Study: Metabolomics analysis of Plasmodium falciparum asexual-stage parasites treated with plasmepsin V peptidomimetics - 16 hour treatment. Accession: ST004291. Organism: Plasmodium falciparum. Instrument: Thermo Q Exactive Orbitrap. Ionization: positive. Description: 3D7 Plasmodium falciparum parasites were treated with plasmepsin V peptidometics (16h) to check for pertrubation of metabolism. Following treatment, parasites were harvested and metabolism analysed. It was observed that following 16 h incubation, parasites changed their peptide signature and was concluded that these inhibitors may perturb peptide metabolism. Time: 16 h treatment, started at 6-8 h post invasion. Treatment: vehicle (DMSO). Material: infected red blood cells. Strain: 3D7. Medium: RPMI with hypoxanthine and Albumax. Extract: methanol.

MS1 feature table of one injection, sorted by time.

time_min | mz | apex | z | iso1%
17.41 | 222.112 | 5.2e4 | - | -
17.41 | 174.087 | 4.7e4 | - | -
17.41 | 196.133 | 3.6e4 | - | -
17.43 | 689.066 | 2.3e5 | 1 | 37
17.43 | 331.755 | 1.2e5 | - | -
17.43 | 711.047 | 1.0e5 | - | -
17.43 | 217.180 | 3.7e4 | - | -
17.43 | 240.171 | 3.7e4 | - | -
17.45 | 635.139 | 2.2e5 | 1 | 28
17.45 | 347.166 | 2.2e5 | 1 | 18
17.45 | 787.044 | 1.2e5 | - | -
17.46 | 462.349 | 4.3e4 | - | -
17.48 | 673.095 | 1.1e5 | 1 | 29
17.48 | 392.287 | 5.7e4 | - | -
17.48 | 308.583 | 4.9e4 | - | -
17.48 | 430.125 | 4.7e4 | - | -
17.48 | 212.068 | 3.5e4 | - | -
17.50 | 326.057 | 8.5e4 | - | -
17.50 | 333.146 | 7.1e4 | - | -
17.50 | 749.082 | 6.7e4 | - | -
17.50 | 824.994 | 5.2e4 | - | -
17.50 | 771.066 | 4.7e4 | - | -
17.50 | 862.950 | 3.7e4 | - | -
17.51 | 243.074 | 6.5e4 | - | -
17.51 | 340.191 | 6.2e4 | 2 | 33
17.51 | 88.075 | 4.2e4 | - | -
17.51 | 148.060 | 3.4e4 | - | -
17.51 | 453.238 | 3.3e4 | - | -
17.53 | 205.118 | 1.0e5 | - | -
17.53 | 212.061 | 4.4e4 | - | -
17.53 | 227.138 | 3.7e4 | - | -
17.55 | 224.956 | 6.4e4 | - | -
17.55 | 383.216 | 3.9e4 | - | -
17.55 | 302.898 | 3.8e4 | - | -
17.56 | 319.160 | 1.4e5 | - | -
17.58 | 412.797 | 3.7e4 | - | -
17.58 | 357.116 | 3.7e4 | - | -
17.60 | 187.000 | 1.1e5 | - | -
17.60 | 204.027 | 3.5e4 | - | -
17.60 | 238.038 | 3.5e4 | - | -
17.65 | 400.243 | 4.7e4 | - | -
17.68 | 175.119 | 4.8e4 | - | -
17.68 | 234.869 | 3.9e4 | - | -
17.70 | 214.879 | 5.3e4 | - | -
17.70 | 88.076 | 3.5e4 | - | -
17.71 | 372.249 | 3.5e4 | - | -
17.73 | 262.139 | 9.9e4 | - | -
17.76 | 508.002 | 7.6e4 | - | -
17.76 | 682.517 | 3.6e4 | - | -
17.78 | 144.927 | 4.2e4 | - | -
17.78 | 112.931 | 4.1e4 | - | -
17.81 | 302.899 | 4.2e4 | - | -
17.83 | 249.071 | 3.8e4 | - | -
17.85 | 227.151 | 4.7e4 | - | -
17.85 | 192.898 | 3.8e4 | - | -
17.85 | 462.193 | 3.3e4 | - | -
17.86 | 177.055 | 3.8e4 | - | -
17.88 | 142.948 | 3.7e4 | - | -
17.90 | 158.922 | 6.2e4 | - | -
17.90 | 244.201 | 3.9e4 | - | -
17.91 | 453.410 | 6.3e4 | - | -
17.91 | 233.924 | 4.3e4 | - | -
17.91 | 290.145 | 4.2e4 | - | -
17.93 | 340.315 | 5.1e4 | 2 | 31
17.93 | 218.895 | 3.7e4 | - | -
17.93 | 308.568 | 3.5e4 | - | -
17.95 | 180.903 | 3.9e4 | - | -
17.97 | 340.191 | 7.7e4 | - | -
17.97 | 178.903 | 6.5e4 | - | -
17.97 | 130.966 | 5.1e4 | - | -
17.97 | 340.804 | 4.4e4 | - | -
17.97 | 227.139 | 4.4e4 | - | -
17.98 | 275.934 | 4.0e4 | - | -
17.98 | 497.336 | 4.0e4 | - | -
18.00 | 453.395 | 4.2e4 | - | -
18.00 | 169.086 | 3.8e4 | - | -
18.01 | 177.957 | 5.6e4 | - | -
18.01 | 330.073 | 4.3e4 | - | -
18.01 | 272.233 | 4.2e4 | - | -
18.01 | 340.178 | 4.0e4 | - | -
18.03 | 97.991 | 1.7e5 | - | -
18.03 | 195.968 | 4.9e4 | - | -
18.07 | 340.293 | 6.1e4 | - | -
18.07 | 212.112 | 4.4e4 | - | -
18.07 | 340.326 | 4.1e4 | - | -
18.08 | 351.249 | 4.8e4 | - | -
18.08 | 269.194 | 3.4e4 | - | -
18.12 | 218.984 | 7.8e4 | - | -
18.13 | 177.091 | 5.1e4 | - | -
18.13 | 213.177 | 3.5e4 | - | -
18.15 | 217.950 | 4.0e4 | - | -
18.18 | 340.203 | 5.1e4 | 2 | 44
18.18 | 453.257 | 3.3e4 | - | -
18.20 | 168.990 | 5.9e4 | - | -
18.20 | 162.076 | 4.2e4 | - | -
18.22 | 279.158 | 1.7e5 | - | -
18.22 | 349.766 | 6.7e4 | - | -
18.22 | 234.077 | 6.5e4 | - | -
18.22 | 332.257 | 4.0e4 | - | -
18.22 | 453.449 | 3.7e4 | - | -
18.23 | 340.178 | 5.6e4 | - | -
18.23 | 212.129 | 3.7e4 | - | -
18.30 | 174.886 | 3.6e4 | - | -
18.33 | 276.196 | 7.5e4 | - | -
18.33 | 299.712 | 3.4e4 | - | -
18.35 | 188.115 | 1.1e5 | 2 | 19
18.35 | 173.081 | 5.7e4 | - | -
18.35 | 326.280 | 3.4e4 | - | -
18.37 | 227.199 | 5.9e4 | - | -
18.37 | 375.224 | 3.6e4 | - | -
18.39 | 373.233 | 8.5e4 | - | -
18.39 | 151.096 | 5.2e4 | - | -
18.40 | 456.351 | 6.0e4 | - | -
18.42 | 226.180 | 4.7e4 | - | -
18.47 | 158.912 | 5.3e4 | - | -
18.49 | 340.717 | 3.8e4 | - | -
18.52 | 314.964 | 6.0e4 | - | -
18.52 | 330.938 | 5.0e4 | - | -
18.52 | 148.060 | 4.5e4 | - | -
18.54 | 310.008 | 2.2e5 | - | -
18.54 | 513.977 | 7.6e4 | - | -
18.54 | 358.072 | 6.3e4 | - | -
18.54 | 292.982 | 5.2e4 | - | -
18.54 | 130.050 | 5.2e4 | - | -
18.54 | 158.154 | 4.1e4 | - | -
18.55 | 394.031 | 1.8e5 | 1 | 14
18.55 | 310.086 | 6.2e4 | - | -
18.55 | 163.075 | 4.0e4 | - | -
18.55 | 529.948 | 4.0e4 | - | -
18.55 | 453.257 | 3.8e4 | - | -
18.55 | 749.092 | 3.7e4 | - | -
18.55 | 589.967 | 3.5e4 | - | -
18.55 | 435.049 | 3.4e4 | - | -
18.57 | 416.011 | 4.9e4 | - | -
18.59 | 378.057 | 2.4e5 | 1 | 16
18.59 | 711.143 | 5.9e4 | - | -
18.59 | 649.895 | 3.8e4 | - | -
18.60 | 100.112 | 1.1e5 | - | -
18.60 | 257.152 | 6.3e4 | - | -
18.60 | 491.994 | 5.4e4 | - | -
18.60 | 236.985 | 5.3e4 | - | -
18.60 | 462.349 | 4.2e4 | - | -
18.60 | 733.124 | 3.7e4 | - | -
18.62 | 148.039 | 5.4e4 | - | -
18.64 | 114.091 | 8.2e4 | - | -
18.64 | 400.039 | 4.3e4 | - | -
18.67 | 309.094 | 1.9e5 | - | -
18.67 | 176.961 | 9.1e4 | - | -
18.67 | 137.983 | 4.0e4 | - | -
18.67 | 177.948 | 3.8e4 | - | -
18.67 | 815.697 | 3.4e4 | - | -
18.68 | 293.098 | 4.0e4 | - | -
18.68 | 133.028 | 3.6e4 | - | -
18.70 | 166.050 | 2.7e5 | - | -
18.70 | 292.941 | 6.6e4 | - | -
18.70 | 297.897 | 3.9e4 | - | -
18.72 | 218.974 | 9.3e4 | - | -
18.72 | 285.742 | 4.8e4 | - | -
18.75 | 167.034 | 1.1e5 | - | -
18.77 | 239.139 | 4.5e4 | - | -
18.77 | 323.996 | 4.2e4 | - | -
18.77 | 195.959 | 3.8e4 | - | -
18.79 | 340.327 | 6.5e4 | 2 | 44
18.79 | 142.938 | 4.1e4 | - | -
18.79 | 212.128 | 3.8e4 | - | -
18.79 | 227.212 | 3.8e4 | - | -
18.79 | 453.447 | 3.7e4 | - | -
18.80 | 340.179 | 9.3e4 | - | -
18.80 | 476.923 | 6.9e4 | - | -
18.80 | 227.132 | 5.1e4 | - | -
18.80 | 165.054 | 4.7e4 | - | -
18.80 | 212.057 | 4.7e4 | - | -
18.80 | 212.074 | 4.5e4 | - | -
18.80 | 453.221 | 4.5e4 | - | -
18.80 | 130.966 | 4.0e4 | - | -
18.82 | 596.871 | 4.1e4 | - | -
18.82 | 196.105 | 3.5e4 | - | -
18.83 | 574.895 | 4.1e4 | - | -
18.85 | 363.988 | 3.4e4 | - | -
18.87 | 268.104 | 8.0e4 | - | -
18.89 | 326.280 | 4.0e4 | - | -
18.90 | 378.959 | 1.9e5 | - | -
18.90 | 680.996 | 7.6e4 | - | -
18.90 | 340.717 | 4.2e4 | - | -
18.90 | 330.073 | 3.9e4 | - | -
18.90 | 310.243 | 3.3e4 | - | -
18.92 | 498.907 | 8.5e4 | - | -
18.92 | 400.969 | 4.8e4 | - | -
18.92 | 462.850 | 4.2e4 | - | -
18.94 | 343.306 | 1.2e5 | - | -
18.94 | 132.102 | 5.0e4 | - | -
18.94 | 351.249 | 4.8e4 | - | -
18.94 | 396.960 | 4.8e4 | - | -
18.94 | 183.065 | 4.5e4 | - | -
18.94 | 159.117 | 4.2e4 | - | -
18.94 | 497.336 | 3.7e4 | - | -
18.94 | 348.070 | 3.4e4 | - | -
18.95 | 97.991 | 1.7e5 | - | -
18.95 | 358.028 | 7.4e4 | - | -
18.95 | 702.979 | 5.5e4 | - | -
